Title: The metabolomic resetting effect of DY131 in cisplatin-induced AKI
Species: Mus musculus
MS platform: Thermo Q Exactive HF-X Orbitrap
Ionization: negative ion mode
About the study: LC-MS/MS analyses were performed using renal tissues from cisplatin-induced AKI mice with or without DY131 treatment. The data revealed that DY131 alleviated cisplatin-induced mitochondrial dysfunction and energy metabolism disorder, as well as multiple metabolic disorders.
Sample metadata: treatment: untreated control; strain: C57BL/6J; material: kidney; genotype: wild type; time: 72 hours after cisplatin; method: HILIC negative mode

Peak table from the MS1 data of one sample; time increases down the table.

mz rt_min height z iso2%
189.040 7.84 4.5e4 - -
587.029 7.84 2.9e4 - -
260.041 7.84 2.4e4 - -
231.027 7.86 1.1e5 - -
114.055 7.86 5.6e4 - -
500.023 7.86 2.4e4 - -
168.990 7.89 1.9e5 - -
266.958 7.89 1.4e5 - -
236.947 7.89 8.2e4 - -
166.983 7.89 3.5e4 - -
296.968 7.89 2.4e4 - -
98.955 7.91 2.3e5 - -
330.033 7.91 6.1e4 - -
321.973 7.91 5.6e4 - -
95.951 7.91 4.9e4 - -
257.007 7.91 4.3e4 - -
253.217 7.91 2.6e4 - -
196.894 7.92 2.0e5 - -
661.073 7.92 1.3e5 - -
278.949 7.92 4.9e4 - -
197.894 7.92 2.0e4 - -
414.846 7.94 1.9e5 - -
292.923 7.94 1.7e5 - -
314.905 7.94 7.6e4 - -
512.821 7.94 5.8e4 - -
164.071 7.94 1.5e4 - -
189.003 7.95 5.3e4 - -
412.883 7.95 4.3e4 - -
102.055 7.95 3.5e4 - -
146.045 7.97 2.0e5 - -
294.962 7.97 1.7e5 - -
259.022 7.97 1.3e5 - -
350.999 7.97 8.2e4 - -
236.902 7.97 4.7e4 - -
499.038 7.97 3.9e4 - -
196.037 7.98 1.9e5 - -
234.941 7.98 1.7e5 - -
254.913 7.98 9.4e4 - -
334.879 7.98 9.1e4 - -
158.924 7.98 7.3e4 - -
157.122 7.98 6.9e4 - -
276.004 7.98 5.2e4 - -
436.827 7.98 3.6e4 - -
96.706 8.00 4.2e4 - -
223.986 8.00 3.9e4 - -
580.059 8.00 3.3e4 - -
250.144 8.00 2.3e4 - -
132.029 8.02 1.9e5 - -
320.989 8.02 7.5e4 - -
85.003 8.02 6.4e4 - -
125.034 8.02 2.9e4 - -
438.019 8.03 1.8e5 - -
264.942 8.03 1.8e5 - -
360.035 8.03 1.4e5 - -
677.111 8.03 4.0e4 - -
233.154 8.03 2.4e4 - -
217.119 8.05 6.8e4 - -
80.962 8.05 2.9e4 - -
325.081 8.06 2.4e5 - -
322.957 8.06 1.6e5 - -
281.031 8.06 1.1e5 - -
275.088 8.06 8.6e4 - -
153.006 8.06 6.0e4 - -
217.988 8.06 4.4e4 - -
219.977 8.06 3.8e4 - -
222.014 8.06 3.5e4 - -
254.900 8.08 1.7e5 - -
292.947 8.08 1.1e5 - -
224.979 8.08 7.9e4 - -
289.033 8.08 6.4e4 - -
154.061 8.08 5.8e4 - -
244.969 8.08 5.3e4 - -
164.070 8.08 2.1e4 - -
312.919 8.09 6.9e4 - -
370.924 8.09 5.3e4 - -
439.017 8.09 3.9e4 - -
303.014 8.09 3.5e4 - -
237.027 8.09 3.2e4 - -
232.952 8.11 1.2e5 - -
135.044 8.11 5.0e4 - -
214.941 8.11 4.7e4 - -
92.024 8.11 3.0e4 - -
442.017 8.11 2.9e4 - -
233.957 8.12 1.9e5 - -
288.120 8.12 1.7e5 - -
156.990 8.12 9.4e4 - -
303.131 8.12 6.1e4 - -
337.055 8.12 4.1e4 - -
271.022 8.12 4.1e4 - -
308.978 8.12 3.0e4 - -
256.235 8.14 5.3e4 - -
318.094 8.16 3.5e4 - -
173.081 8.16 2.9e4 - -
577.009 8.17 1.4e5 - -
462.065 8.17 1.4e5 - -
260.124 8.17 1.0e5 - -
274.104 8.17 6.7e4 - -
210.016 8.17 3.6e4 - -
392.963 8.17 3.1e4 - -
263.967 8.17 2.7e4 - -
306.962 8.19 1.5e5 - -
289.115 8.19 6.6e4 - -
337.008 8.19 4.2e4 - -
212.032 8.19 3.7e4 - -
314.905 8.19 3.6e4 - -
324.973 8.19 3.3e4 - -
98.955 8.20 1.1e5 - -
292.994 8.20 7.2e4 - -
402.995 8.20 6.4e4 - -
334.879 8.20 3.4e4 - -
212.979 8.20 3.1e4 - -
414.845 8.20 1.3e4 - -
218.946 8.22 2.0e5 - -
441.031 8.22 1.8e5 - -
423.022 8.22 6.2e4 - -
293.978 8.22 3.2e4 - -
336.887 8.22 2.1e4 - -
118.040 8.23 3.0e4 - -
398.052 8.25 1.1e5 - -
245.007 8.25 8.8e4 - -
192.022 8.25 2.6e4 - -
398.553 8.25 2.5e4 - -
380.015 8.25 2.2e4 - -
203.102 8.27 9.4e4 - -
323.077 8.27 2.1e4 - -
368.059 8.27 2.1e4 - -
280.035 8.28 2.2e5 - -
400.028 8.28 6.4e4 - -
146.045 8.28 5.0e4 - -
209.029 8.28 2.6e4 - -
425.146 8.28 2.5e4 - -
744.144 8.28 2.1e4 - -
225.027 8.28 1.5e4 - -
122.984 8.30 1.0e5 - -
160.910 8.30 2.0e4 - -
86.023 8.30 1.9e4 - -
415.989 8.30 1.6e4 - -
234.913 8.30 1.3e4 - -
194.021 8.31 2.8e4 - -
159.964 8.31 2.2e4 - -
80.962 8.31 2.0e4 - -
164.070 8.31 1.7e4 - -
186.112 8.31 1.1e4 - -
317.182 8.33 8.0e4 - -
336.061 8.33 5.2e4 - -
378.012 8.33 2.8e4 - -
259.022 8.34 1.9e5 - -
198.982 8.34 2.3e4 - -
217.943 8.36 9.8e4 - -
394.977 8.36 8.7e4 - -
406.542 8.37 8.9e4 - -
208.001 8.37 2.0e4 - -
383.997 8.39 1.9e5 - -
233.154 8.39 2.3e4 - -
475.988 8.39 1.7e4 - -
370.967 8.40 8.6e4 - -
146.023 8.42 3.2e4 - -
114.018 8.44 4.6e4 - -
264.952 8.44 3.9e4 - -
334.879 8.44 2.3e4 - -
226.995 8.45 4.2e4 - -
352.968 8.45 2.7e4 - -
442.052 8.45 2.1e4 - -
322.957 8.45 1.6e4 - -
259.022 8.47 2.1e5 - -
547.999 8.47 1.3e5 - -
273.495 8.47 7.7e4 - -
408.957 8.47 4.8e4 - -
576.025 8.47 4.3e4 - -
505.988 8.47 4.0e4 - -
104.034 8.47 1.7e4 - -
246.950 8.47 1.0e4 - -
312.918 8.48 6.8e4 - -
310.854 8.48 1.9e4 - -
212.980 8.48 1.6e4 - -
108.044 8.48 1.5e4 - -
270.002 8.48 1.4e4 - -
222.017 8.48 1.1e4 - -
306.962 8.48 1.0e4 - -
423.029 8.50 2.7e4 - -
366.927 8.50 1.4e4 - -
353.002 8.51 8.9e4 - -
102.018 8.51 3.7e4 - -
377.014 8.53 5.2e4 - -
361.018 8.53 3.3e4 - -
263.041 8.54 5.9e4 - -
245.086 8.54 2.6e4 - -
483.124 8.54 1.8e4 - -
339.036 8.56 5.5e4 - -
462.066 8.56 4.0e4 - -
230.529 8.56 3.6e4 - -
476.044 8.58 6.2e4 - -
563.992 8.59 7.0e4 - -
281.493 8.59 5.8e4 - -
253.217 8.59 1.3e4 - -
392.072 8.61 7.5e4 - -
455.996 8.61 3.0e4 - -
196.894 8.62 1.6e5 - -
210.972 8.62 5.7e4 - -
325.991 8.62 3.0e4 - -
